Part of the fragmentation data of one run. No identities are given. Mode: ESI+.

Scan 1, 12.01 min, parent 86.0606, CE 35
58.0659=2
68.0502=7
69.0342=100
69.0581=3
71.0611=3
86.0606=58

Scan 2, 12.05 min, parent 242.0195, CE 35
72.9645=3
100.9848=3
101.1032=5
102.9694=4
115.0027=4
133.9663=5
151.9768=7
172.9725=7
177.9783=4
194.9865=18
195.9615=6
195.9877=100
206.2620=4
212.0008=4
212.9974=16
213.9778=6
213.9982=82
218.0026=5
218.9659=27
219.0035=38
226.8784=5
237.0140=39
242.0202=5

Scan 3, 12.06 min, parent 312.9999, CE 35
55.0480=15
72.0929=14
91.0547=100
134.9993=35
149.0235=25
153.0096=51
157.9007=13
158.0149=82
176.0257=95
181.0309=26
193.1339=24
196.9850=17
199.0415=55
202.2533=15
218.8727=54
289.9274=21
307.9386=30

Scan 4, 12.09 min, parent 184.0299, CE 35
60.9512=4
101.9775=3
117.0512=5
118.0353=4
119.9879=45
135.0617=3
136.0457=3
136.9965=10
137.9713=2
137.9981=100
143.0038=11
155.0070=13
156.0078=33
160.0125=3
161.0140=29
161.0408=6
178.0224=4
179.0238=17
184.0303=3

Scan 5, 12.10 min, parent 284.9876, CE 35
50.8983=10
61.0357=10
68.9392=10
69.0250=11
82.0712=10
150.9765=24
197.0923=100
211.0702=10
218.0034=15
220.8542=29
226.1313=29
241.0816=43
250.1216=10
262.0288=12
270.1211=40
270.9375=13

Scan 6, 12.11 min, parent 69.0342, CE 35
53.0030=7
61.3896=4
66.1148=3
66.5700=4
69.0342=100

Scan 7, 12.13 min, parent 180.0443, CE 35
116.9886=7
134.9989=100
153.0094=100
158.0149=36
176.0255=53

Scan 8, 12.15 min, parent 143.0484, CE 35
60.9512=14
60.9585=5
61.9302=2
97.0766=2
100.1127=3
101.9773=2
102.0224=3
118.0351=4
119.9878=33
120.0326=3
137.9982=100

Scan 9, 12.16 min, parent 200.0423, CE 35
51.9354=8
54.9103=8
74.0970=10
76.9286=51
109.8592=8
127.0325=20
132.9663=9
134.9633=11
135.9999=73
145.0667=9
150.9764=19
152.9738=26
153.0094=12
153.9655=20
153.9755=25
154.0105=77
158.0143=12
159.0154=47
170.0018=9
171.9763=33
176.0255=12
176.9817=20
177.0265=100
194.9859=62
200.0415=10

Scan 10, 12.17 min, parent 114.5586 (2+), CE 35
55.0550=8
58.0658=6
69.0705=9
70.0658=9
70.2128=5
71.0862=5
72.0814=100
77.1109=5
79.0549=13
79.6589=6
88.1503=6
90.2153=5
90.2565=5
96.0812=16
98.0967=10
102.0711=5
103.9349=6
112.2786=4
116.0608=6
123.6939=6
126.9675=5
132.9660=17
144.2958=5
150.9763=37
168.9874=10
203.2172=5
203.7129=6
219.9528=10
226.0458=6

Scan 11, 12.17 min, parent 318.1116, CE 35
70.0659=2
95.0193=2
128.0557=4
146.0661=3
201.0068=5
216.1164=14
219.0168=9
230.0332=15
248.0436=49
253.0491=3
254.0330=26
261.9790=4
268.0484=11
270.0643=19
272.0432=17
272.0638=3
272.0795=19
277.0853=3
286.0594=6
288.0746=17
290.0905=79
293.0793=3
295.0959=72
313.1065=100
318.1124=15

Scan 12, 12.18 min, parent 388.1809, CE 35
59.0611=100
81.0850=91
130.8415=77
144.9024=93
195.8608=97
268.9526=91

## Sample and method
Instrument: Q Exactive
Method: HILIC positive mode DDA
Setting: Puget Sound seawater, 8 m depth, summer
Latitude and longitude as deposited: 48.15 N, 123.01 W
Dose: 90 nM
Treatment: 13C7,15N-labelled homarine
Material: marine particulate matter on filter
Time: 96 hours
Data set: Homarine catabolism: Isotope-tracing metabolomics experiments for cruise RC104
